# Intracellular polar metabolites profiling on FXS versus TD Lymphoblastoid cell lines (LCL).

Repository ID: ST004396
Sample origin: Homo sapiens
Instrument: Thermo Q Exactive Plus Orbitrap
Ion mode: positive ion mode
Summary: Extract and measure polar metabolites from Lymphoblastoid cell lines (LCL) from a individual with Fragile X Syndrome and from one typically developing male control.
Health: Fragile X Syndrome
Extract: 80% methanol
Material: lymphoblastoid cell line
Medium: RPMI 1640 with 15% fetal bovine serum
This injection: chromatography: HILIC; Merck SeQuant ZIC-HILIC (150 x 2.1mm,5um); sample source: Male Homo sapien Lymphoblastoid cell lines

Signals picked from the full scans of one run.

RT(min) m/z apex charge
11.10 267.173 4.8e4 -
11.10 256.030 3.9e4 -
11.10 125.096 3.8e4 -
11.10 312.237 3.8e4 -
11.10 305.135 3.2e4 -
11.10 159.100 2.5e4 -
11.10 147.984 2.4e4 -
11.12 297.056 1.0e5 -
11.12 384.966 5.9e4 -
11.12 236.998 5.7e4 -
11.12 331.006 4.8e4 -
11.12 279.101 3.8e4 -
11.12 354.006 3.6e4 -
11.12 137.096 2.7e4 -
11.15 155.081 3.3e4 -
11.15 437.344 2.4e4 -
11.17 546.987 8.5e4 -
11.17 710.648 5.3e4 -
11.17 306.075 3.1e4 -
11.17 131.081 2.3e4 -
11.17 190.126 2.3e4 -
11.19 505.958 9.9e4 -
11.19 606.084 5.7e4 -
11.19 603.937 4.8e4 -
11.19 527.941 3.4e4 -
11.19 522.987 3.3e4 -
11.19 121.076 2.7e4 -
11.19 187.144 2.2e4 -
11.22 505.974 6.7e4 -
11.22 198.149 3.7e4 -
11.22 261.221 3.0e4 -
11.22 160.133 2.9e4 -
11.22 182.117 2.6e4 -
11.24 171.138 2.9e4 -
11.27 123.117 2.7e4 -
11.27 302.196 2.2e4 -
11.29 330.072 5.1e4 -
11.29 482.404 3.5e4 -
11.29 150.112 2.6e4 -
11.29 389.345 2.6e4 -
11.29 438.378 2.3e4 -
11.29 124.035 2.1e4 -
11.32 379.915 5.0e4 -
11.32 124.044 4.8e4 -
11.32 200.164 3.5e4 -
11.32 228.195 2.8e4 -
11.32 309.226 2.4e4 -
11.34 189.160 3.7e5 1
11.34 365.105 1.5e5 -
11.34 130.155 5.2e4 -
11.34 147.113 3.3e4 -
11.34 223.180 3.0e4 -
11.34 125.082 2.8e4 -
11.34 106.065 2.4e4 -
11.36 306.093 6.5e4 -
11.36 183.974 6.0e4 -
11.36 138.066 3.6e4 -
11.36 182.190 3.3e4 -
11.36 117.066 3.1e4 -
11.36 364.202 3.1e4 -
11.36 158.922 2.7e4 -
11.39 94.045 4.6e4 -
11.39 225.148 3.1e4 -
11.39 204.007 2.9e4 -
11.39 149.013 2.7e4 -
11.41 130.154 5.7e4 -
11.41 224.164 3.2e4 -
11.41 153.102 2.8e4 -
11.41 133.086 2.6e4 -
11.41 120.972 2.4e4 -
11.41 272.221 2.2e4 -
11.44 245.135 1.7e5 -
11.44 122.096 3.7e4 -
11.44 122.060 3.2e4 -
11.44 159.157 3.2e4 -
11.44 194.138 2.6e4 -
11.44 113.060 2.6e4 -
11.44 526.431 2.5e4 -
11.44 123.092 2.4e4 -
11.44 168.065 2.3e4 -
11.46 217.104 6.6e4 -
11.46 112.039 3.2e4 -
11.46 130.165 2.3e4 -
11.46 91.029 2.2e4 -
11.46 185.076 2.1e4 -
11.49 285.200 4.3e4 -
11.49 186.221 3.7e4 -
11.49 281.938 2.9e4 -
11.49 105.034 2.5e4 -
11.51 85.065 3.4e4 -
11.51 284.961 3.3e4 -
11.51 280.162 3.2e4 -
11.51 140.143 2.9e4 -
11.51 181.031 2.6e4 -
11.51 137.096 2.5e4 -
11.51 135.080 2.4e4 -
11.53 262.906 8.3e4 -
11.53 322.965 4.2e4 -
11.53 146.092 3.7e4 -
11.53 212.164 3.2e4 -
11.53 188.176 3.2e4 -
11.53 177.087 3.1e4 -
11.53 176.143 2.9e4 -
11.53 207.138 2.7e4 -
11.53 152.082 2.4e4 -
11.53 210.149 2.4e4 -
11.56 115.087 2.5e5 -
11.56 112.051 1.6e5 -
11.56 424.101 1.5e5 -
11.56 181.122 2.8e4 -
11.56 270.148 2.7e4 -
11.56 437.345 2.7e4 -
11.58 369.249 1.8e5 1
11.58 185.128 9.5e4 -
11.58 446.083 4.1e4 -
11.58 216.123 3.1e4 -
11.58 147.113 2.9e4 -
11.61 215.094 2.9e4 -
11.61 221.074 2.9e4 -
11.63 238.180 2.8e4 -
11.63 236.149 2.6e4 -
11.63 220.925 2.6e4 -
11.66 125.096 3.7e4 -
11.66 91.029 3.6e4 -
11.66 111.081 2.3e4 -
11.68 227.164 2.6e4 -
11.68 259.190 2.3e4 -
11.70 357.249 6.1e4 -
11.70 223.180 3.1e4 -
11.70 155.081 2.8e4 -
11.70 241.184 2.5e4 -
11.70 169.097 2.3e4 -
11.73 221.186 2.8e5 -
11.73 621.568 5.9e4 -
11.73 105.104 4.7e4 -
11.73 120.081 3.3e4 -
11.73 177.127 3.3e4 -
11.73 160.133 2.9e4 -
11.73 482.404 2.5e4 -
11.73 167.081 2.3e4 -
11.75 228.196 2.7e4 -
11.75 165.091 2.3e4 -
11.78 563.977 8.0e4 -
11.78 643.943 4.4e4 -
11.78 567.962 3.5e4 -
11.78 309.227 2.6e4 -
11.78 182.117 2.6e4 -
11.78 218.138 2.1e4 -
11.80 212.084 4.9e4 -
11.80 313.175 2.9e4 -
11.80 261.130 2.7e4 -
11.83 586.993 7.4e4 -
11.83 130.154 5.9e4 -
11.83 147.055 3.5e4 -
11.83 569.055 2.8e4 -
11.83 171.138 2.8e4 -
11.83 150.112 2.5e4 -
11.83 223.169 2.2e4 -
11.83 377.228 2.2e4 -
11.85 545.981 7.9e4 -
11.85 598.068 4.3e4 -
11.85 131.165 2.9e4 -
11.85 112.095 2.6e4 -
11.85 165.102 2.3e4 -
11.88 405.009 4.1e4 -
11.88 208.133 2.9e4 -
11.88 142.052 2.7e4 -
11.88 212.128 2.6e4 -
11.90 161.128 2.2e5 -
11.90 302.196 2.8e4 -
11.90 222.148 2.5e4 -
11.92 709.646 6.2e4 -
11.92 112.112 3.1e4 -
11.92 123.092 3.0e4 -
11.92 236.164 2.6e4 -
11.92 113.060 2.4e4 -
11.92 114.111 2.3e4 -
11.95 243.157 9.0e4 -
11.95 250.037 7.4e4 -
11.95 202.143 3.1e4 -
11.95 155.081 3.0e4 -
11.95 140.143 2.6e4 -
11.95 244.190 2.4e4 -
11.97 146.092 2.6e4 -
11.97 190.159 2.1e4 -
12.00 104.111 4.3e4 -
12.00 188.128 3.8e4 -
12.00 288.253 3.2e4 -
12.00 305.135 2.5e4 -
12.00 187.107 2.3e4 -
12.00 258.110 2.0e4 -
12.00 182.190 1.9e4 -
12.02 138.066 3.1e4 -
12.02 197.008 3.1e4 -
12.02 213.148 3.0e4 -
12.02 137.984 2.4e4 -
12.05 74.099 4.2e4 -
12.05 147.984 3.0e4 -
12.05 73.085 2.5e4 -
12.05 198.017 2.4e4 -
